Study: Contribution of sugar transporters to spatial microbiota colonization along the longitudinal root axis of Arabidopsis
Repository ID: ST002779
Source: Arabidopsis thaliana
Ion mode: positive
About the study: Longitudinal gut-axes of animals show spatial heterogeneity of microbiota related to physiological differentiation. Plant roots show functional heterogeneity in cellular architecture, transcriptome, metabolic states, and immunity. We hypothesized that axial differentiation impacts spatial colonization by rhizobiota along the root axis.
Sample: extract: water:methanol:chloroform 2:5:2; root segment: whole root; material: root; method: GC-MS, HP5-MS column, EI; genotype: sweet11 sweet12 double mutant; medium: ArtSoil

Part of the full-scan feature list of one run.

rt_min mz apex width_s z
11.25 116.0 4.1e3 2 -
11.25 191.0 3.7e3 2 -
11.25 144.0 3.6e3 2 -
11.25 246.0 2.9e3 2 -
11.25 135.0 2.8e3 3 -
11.25 173.0 2.7e3 2 -
11.25 262.0 2.6e3 1 -
11.25 206.0 2.1e3 1 -
11.25 71.0 3.5e3 4 -
11.25 171.0 2.3e3 4 -
11.26 72.1 1.0e4 3 -
11.26 93.6 3.2e3 1 -
11.26 67.0 3.1e3 2 -
11.27 121.5 1.4e4 2 -
11.27 154.0 6.4e3 2 -
11.27 66.0 5.8e3 3 -
11.27 86.0 5.1e3 3 -
11.27 228.1 4.7e3 2 -
11.27 85.0 4.5e3 4 -
11.27 141.0 3.7e3 2 -
11.27 93.4 3.5e3 2 -
11.27 113.0 2.9e3 3 -
11.27 107.6 2.8e3 2 -
11.27 140.0 1.0e4 2 -
11.27 214.0 6.4e3 2 -
11.27 273.1 4.6e3 2 -
11.27 112.1 4.5e3 2 -
11.27 229.1 2.3e3 2 -
11.27 170.0 2.4e3 3 -
11.28 146.1 4.8e3 2 -
11.28 96.0 2.9e3 3 -
11.28 161.0 2.4e3 6 -
11.28 222.0 2.8e3 2 -
11.28 237.1 5.5e3 2 -
11.28 283.1 3.9e3 2 -
11.29 186.0 7.1e3 2 -
11.29 276.1 7.0e3 2 1
11.29 297.1 2.4e3 2 -
11.29 198.0 2.4e3 2 -
11.32 232.1 5.7e3 2 -
11.32 140.0 3.8e3 2 -
11.33 130.0 1.3e4 2 -
11.33 117.0 6.7e3 2 -
11.33 144.7 6.6e3 2 -
11.33 247.1 6.3e3 2 -
11.33 221.0 3.0e3 2 1
11.33 102.0 2.9e3 2 -
11.33 112.0 2.2e3 2 -
11.33 143.0 1.7e4 2 -
11.33 100.0 1.7e4 2 -
11.33 172.1 1.5e4 2 -
11.33 142.0 1.5e4 2 -
11.33 133.0 1.2e4 2 -
11.33 146.1 7.6e3 2 -
11.33 144.1 6.6e3 2 -
11.33 214.1 5.6e3 2 -
11.33 114.0 4.3e3 2 -
11.33 68.1 3.6e3 2 -
11.33 101.0 3.5e3 2 -
11.33 132.0 3.4e3 2 -
11.33 128.1 3.2e3 2 -
11.33 219.1 2.6e3 2 -
11.33 248.1 2.6e3 2 -
11.33 204.0 2.1e3 2 -
11.33 119.0 2.1e3 2 -
11.34 71.1 4.7e3 3 -
11.34 85.1 4.9e3 3 -
11.36 299.0 4.1e3 2 1
11.38 144.0 4.7e3 2 -
11.39 115.1 1.4e4 2 -
11.39 131.0 1.3e4 2 -
11.39 72.1 4.6e3 2 -
11.39 116.1 4.3e3 2 -
11.39 121.0 2.1e3 2 -
11.39 111.1 1.6e4 2 1
11.39 69.0 1.4e4 66 -
11.39 143.0 1.3e4 2 -
11.39 139.1 1.2e4 2 1
11.39 216.1 1.0e4 2 -
11.39 132.0 9.2e3 2 -
11.39 215.1 6.3e3 2 -
11.39 96.1 4.7e3 2 -
11.39 95.1 4.7e3 2 -
11.39 201.1 4.5e3 2 1
11.39 129.0 4.0e3 2 -
11.39 87.1 3.5e3 2 -
11.39 110.0 2.9e3 2 -
11.39 257.1 2.5e3 4 -
11.39 109.1 1.0e4 2 -
11.39 217.1 6.3e3 2 1
11.39 228.1 2.3e3 2 -
11.39 185.1 2.2e3 2 -
11.40 100.0 5.7e3 2 -
11.40 199.0 4.0e3 2 1
11.40 172.1 3.1e3 2 -
11.40 171.1 1.2e4 2 -
11.40 329.1 3.3e3 2 -
11.45 107.0 3.0e3 55 -
11.46 221.0 3.2e3 2 -
11.46 278.2 1.3e4 2 1
